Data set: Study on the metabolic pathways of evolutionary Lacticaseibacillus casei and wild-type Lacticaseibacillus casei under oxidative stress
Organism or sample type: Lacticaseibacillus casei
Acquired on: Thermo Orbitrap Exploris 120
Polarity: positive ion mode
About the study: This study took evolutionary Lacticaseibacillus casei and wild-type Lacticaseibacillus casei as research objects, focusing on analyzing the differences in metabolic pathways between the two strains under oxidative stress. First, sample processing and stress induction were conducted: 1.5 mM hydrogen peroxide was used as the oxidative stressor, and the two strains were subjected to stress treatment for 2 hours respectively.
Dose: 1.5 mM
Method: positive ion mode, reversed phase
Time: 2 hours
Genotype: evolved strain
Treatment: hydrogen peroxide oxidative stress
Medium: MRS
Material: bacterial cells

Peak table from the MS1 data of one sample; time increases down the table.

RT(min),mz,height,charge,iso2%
3.69,623.3243,2.7e6,-,-
3.69,646.4010,2.4e6,-,-
3.69,520.7951,1.9e6,2,-
3.69,174.1124,6.8e6,-,-
3.69,689.4349,3.2e6,-,-
3.69,715.3876,2.4e6,1,-
3.70,362.7380,9.7e6,2,-
3.70,351.2001,9.4e6,2,-
3.70,342.2024,3.2e6,-,-
3.70,442.2589,3.2e6,-,-
3.70,717.3660,2.7e6,-,-
3.70,385.2672,2.5e6,2,-
3.70,535.3032,2.5e6,2,-
3.70,367.1679,2.2e6,2,-
3.70,366.6648,2.2e6,-,-
3.70,505.3023,1.4e7,1,-
3.70,376.2231,1.2e7,-,-
3.70,77.3823,1.0e7,-,-
3.70,359.7134,1.0e7,-,-
3.70,77.4938,2.9e6,-,-
3.70,510.8064,2.8e6,-,-
3.70,75.4904,2.7e6,-,-
3.71,751.3663,1.4e7,1,11
3.71,413.2621,1.0e7,2,-
3.71,808.4919,8.3e6,1,15
3.71,376.1870,7.1e6,2,-
3.71,86.7181,4.3e6,-,-
3.71,631.8190,3.5e6,2,-
3.71,371.2510,2.6e6,2,-
3.71,410.1797,2.0e6,-,-
3.71,427.2772,1.9e6,-,-
3.71,401.7240,1.3e7,2,-
3.71,404.7488,8.4e6,2,-
3.71,785.4148,8.3e6,1,-
3.71,393.2109,8.3e6,2,-
3.71,606.4061,6.7e6,1,-
3.71,378.2378,5.3e6,-,-
3.71,383.2465,4.4e6,2,-
3.71,542.8080,3.0e6,-,-
3.72,687.3330,1.4e7,2,-
